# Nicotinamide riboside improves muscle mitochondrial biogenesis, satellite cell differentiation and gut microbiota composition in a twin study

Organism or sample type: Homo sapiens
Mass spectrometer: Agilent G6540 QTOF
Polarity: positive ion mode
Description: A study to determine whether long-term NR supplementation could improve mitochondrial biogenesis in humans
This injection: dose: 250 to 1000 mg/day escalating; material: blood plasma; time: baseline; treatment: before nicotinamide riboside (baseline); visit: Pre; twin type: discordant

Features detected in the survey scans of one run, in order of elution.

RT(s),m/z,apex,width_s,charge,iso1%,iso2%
670,225.150,6.1e2,6,-,-,-
670,226.123,5.4e2,9,-,-,-
670,703.534,4.5e2,18,-,-,-
670,170.118,4.5e2,15,-,-,-
671,111.055,7.1e2,10,-,-,-
671,365.345,6.8e2,15,-,-,-
671,564.359,6.2e2,15,-,-,-
671,89.060,5.4e2,38,-,-,-
671,410.344,5.1e2,19,-,-,-
671,216.160,4.6e2,3,-,-,-
671,245.194,7.6e2,13,-,-,-
671,309.227,6.7e2,9,-,-,-
671,401.260,6.4e2,5,-,-,-
671,618.362,5.9e2,3,-,-,-
671,383.398,5.0e2,8,-,-,-
671,153.137,4.6e2,6,-,-,-
672,632.410,4.9e2,5,-,-,-
672,326.304,4.7e2,3,-,-,-
672,122.056,3.8e2,14,-,-,-
673,209.163,7.0e2,4,-,-,-
673,169.125,5.5e2,4,-,-,-
673,558.425,5.5e2,7,-,-,-
673,256.300,5.5e2,6,-,-,-
673,200.164,5.3e2,17,-,-,-
673,124.039,4.3e2,4,-,-,-
673,243.210,6.7e2,3,-,-,-
673,659.506,6.3e2,16,-,-,-
673,327.198,4.5e2,5,-,-,-
673,172.098,3.8e2,9,-,-,-
674,290.283,6.0e2,15,-,-,-
674,288.253,5.4e2,16,-,-,-
674,394.163,4.2e2,5,-,-,-
674,708.510,4.1e2,11,-,-,-
674,309.230,7.7e2,14,-,-,-
674,601.471,7.7e2,23,-,-,-
674,410.347,6.7e2,4,-,-,-
674,454.374,5.4e2,15,-,-,-
674,786.602,5.3e2,18,-,-,-
674,325.203,4.8e2,9,-,-,-
674,467.300,4.5e2,14,-,-,-
674,313.329,4.4e2,10,-,-,-
674,696.436,4.2e2,20,-,-,-
674,536.613,4.1e2,9,-,-,-
674,555.350,3.9e2,6,-,-,-
675,440.365,6.4e2,5,-,-,-
675,172.169,6.1e2,18,-,-,-
675,607.389,5.7e2,12,-,-,-
675,608.387,5.2e2,32,-,-,-
675,270.280,5.1e2,6,-,-,-
675,171.104,4.5e2,6,-,-,-
675,268.227,3.8e2,4,-,-,-
676,391.344,7.1e2,8,-,-,-
676,136.051,6.8e2,40,-,-,-
676,64.015,6.6e2,16,-,-,-
676,270.315,6.3e2,20,-,-,-
676,297.242,5.2e2,18,-,-,-
676,133.078,5.3e2,10,-,-,-
676,341.358,4.6e2,5,-,-,-
676,110.060,3.8e2,6,-,-,-
677,201.101,7.6e2,9,-,-,-
677,566.568,6.5e2,37,-,-,-
677,152.100,4.5e2,5,-,-,-
677,312.362,4.4e2,10,-,-,-
677,216.159,4.4e2,19,-,-,-
677,229.119,4.0e2,4,-,-,-
677,126.056,3.6e2,4,-,-,-
677,290.286,5.6e2,13,-,-,-
677,172.133,5.3e2,9,-,-,-
677,157.134,5.0e2,6,-,-,-
678,659.512,7.5e2,23,-,-,-
678,430.387,7.5e2,20,-,-,-
678,196.127,5.7e2,16,-,-,-
678,440.378,4.9e2,14,-,-,-
678,352.238,4.6e2,3,-,-,-
678,609.386,4.1e2,3,-,-,-
678,533.344,4.0e2,9,-,-,-
679,137.072,6.7e2,2,-,-,-
679,122.057,5.0e2,5,-,-,-
679,277.203,4.7e2,7,-,-,-
679,586.454,3.6e2,13,-,-,-
679,228.230,6.7e2,36,-,-,-
679,226.123,5.7e2,8,-,-,-
679,396.331,5.3e2,30,-,-,-
679,211.173,4.5e2,5,-,-,-
679,511.323,4.4e2,13,-,-,-
679,256.226,4.2e2,9,-,-,-
680,209.166,7.6e2,10,-,-,-
680,372.348,6.1e2,31,-,-,-
680,133.084,5.6e2,8,-,-,-
680,125.071,4.6e2,10,-,-,-
680,311.225,4.2e2,7,-,-,-
680,716.543,3.8e2,6,-,-,-
680,389.257,3.8e2,8,-,-,-
680,599.381,3.6e2,7,-,-,-
681,295.220,5.7e2,10,-,-,-
681,298.186,5.6e2,7,-,-,-
681,347.315,5.1e2,35,-,-,-
681,383.399,4.9e2,23,-,-,-
681,297.241,4.8e2,38,-,-,-
681,202.145,4.6e2,7,-,-,-
681,327.203,4.2e2,7,-,-,-
681,368.386,3.7e2,6,-,-,-
681,319.285,6.0e2,35,-,-,-
681,200.200,4.3e2,6,-,-,-
681,577.367,4.1e2,12,-,-,-
681,115.075,3.7e2,8,-,-,-
682,665.458,6.9e2,27,-,-,-
682,181.169,6.3e2,24,-,-,-
682,547.400,6.0e2,28,-,-,-
682,298.347,5.6e2,23,-,-,-
682,229.097,5.3e2,4,-,-,-
682,298.308,4.6e2,9,-,-,-
682,445.288,4.3e2,26,-,-,-
682,179.127,4.0e2,5,-,-,-
682,618.368,4.0e2,7,-,-,-
682,245.193,6.0e2,12,-,-,-
682,198.187,5.0e2,4,-,-,-
683,237.233,6.8e2,37,-,-,-
683,107.070,6.1e2,13,-,-,-
683,230.174,6.0e2,15,-,-,-
683,279.159,6.0e2,9,-,-,-
683,452.358,4.8e2,8,-,-,-
684,508.580,6.8e2,34,-,-,-
684,176.143,6.2e2,14,-,-,-
684,125.986,4.9e2,15,-,-,-
684,211.168,4.3e2,7,-,-,-
684,546.488,5.1e2,20,-,-,-
684,152.070,4.7e2,16,-,-,-
684,645.493,4.6e2,7,-,-,-
684,182.963,3.6e2,16,-,-,-
685,243.134,7.4e2,6,-,-,-
685,186.930,5.9e2,29,-,-,-
685,440.361,5.7e2,10,-,-,-
685,412.254,5.1e2,5,-,-,-
685,240.195,4.9e2,24,-,-,-
685,131.961,4.3e2,5,-,-,-
685,484.394,4.2e2,7,-,-,-
685,126.108,4.2e2,7,-,-,-
685,462.324,3.8e2,7,-,-,-
686,337.327,7.0e2,35,-,-,-
686,313.329,6.0e2,34,-,-,-
686,104.958,4.4e2,4,-,-,-
686,356.316,4.1e2,7,-,-,-
686,426.367,3.9e2,16,-,-,-
687,371.326,6.3e2,8,-,-,-
687,367.376,5.0e2,29,-,-,-
687,536.610,4.3e2,16,-,-,-
687,257.267,4.3e2,13,-,-,-
687,410.371,4.0e2,7,-,-,-
687,206.103,4.0e2,4,-,-,-
687,302.305,5.2e2,12,-,-,-
688,422.347,6.1e2,28,-,-,-
688,112.039,4.0e2,9,-,-,-
688,153.139,6.3e2,35,-,-,-
688,155.082,5.4e2,5,-,-,-
688,157.170,4.8e2,32,-,-,-
688,183.103,4.5e2,12,-,-,-
688,547.493,4.1e2,7,-,-,-
688,419.316,3.9e2,14,-,-,-
688,244.265,3.8e2,12,-,-,-
689,251.157,6.3e2,10,-,-,-
689,440.376,5.9e2,7,-,-,-
689,110.059,5.9e2,8,-,-,-
689,230.173,4.7e2,2,-,-,-
689,199.179,3.8e2,10,-,-,-
690,179.128,5.7e2,6,-,-,-
690,372.276,5.0e2,9,-,-,-
690,298.311,4.7e2,9,-,-,-
690,223.218,4.2e2,12,-,-,-
690,716.551,3.9e2,10,-,-,-
690,243.208,7.7e2,23,-,-,-
690,209.158,5.1e2,6,-,-,-
690,172.097,4.9e2,21,-,-,-
690,126.055,4.6e2,9,-,-,-
691,924.015,5.8e2,43,-,-,-
691,528.431,5.3e2,3,-,-,-
691,295.227,4.6e2,3,-,-,-
691,297.246,4.2e2,8,-,-,-
691,306.278,3.8e2,11,-,-,-
691,156.138,3.8e2,7,-,-,-
692,214.183,6.2e2,3,-,-,-
692,208.169,6.0e2,31,-,-,-
692,345.231,3.8e2,8,-,-,-
692,318.887,3.6e2,9,-,-,-
693,708.507,5.9e2,15,-,-,-
693,629.504,4.2e2,5,-,-,-
694,224.129,5.7e2,15,-,-,-
694,182.138,4.4e2,9,-,-,-
694,155.117,3.8e2,5,-,-,-
695,242.220,7.3e2,6,-,-,-
695,121.089,5.3e2,13,-,-,-
695,167.118,4.7e2,16,-,-,-
695,200.165,5.0e2,26,-,-,-
695,131.082,4.3e2,6,-,-,-
695,144.137,4.2e2,6,-,-,-
695,311.223,3.9e2,7,-,-,-
696,440.383,5.7e2,11,-,-,-
696,235.133,5.5e2,12,-,-,-
696,226.125,5.1e2,18,-,-,-
696,111.055,4.8e2,10,-,-,-
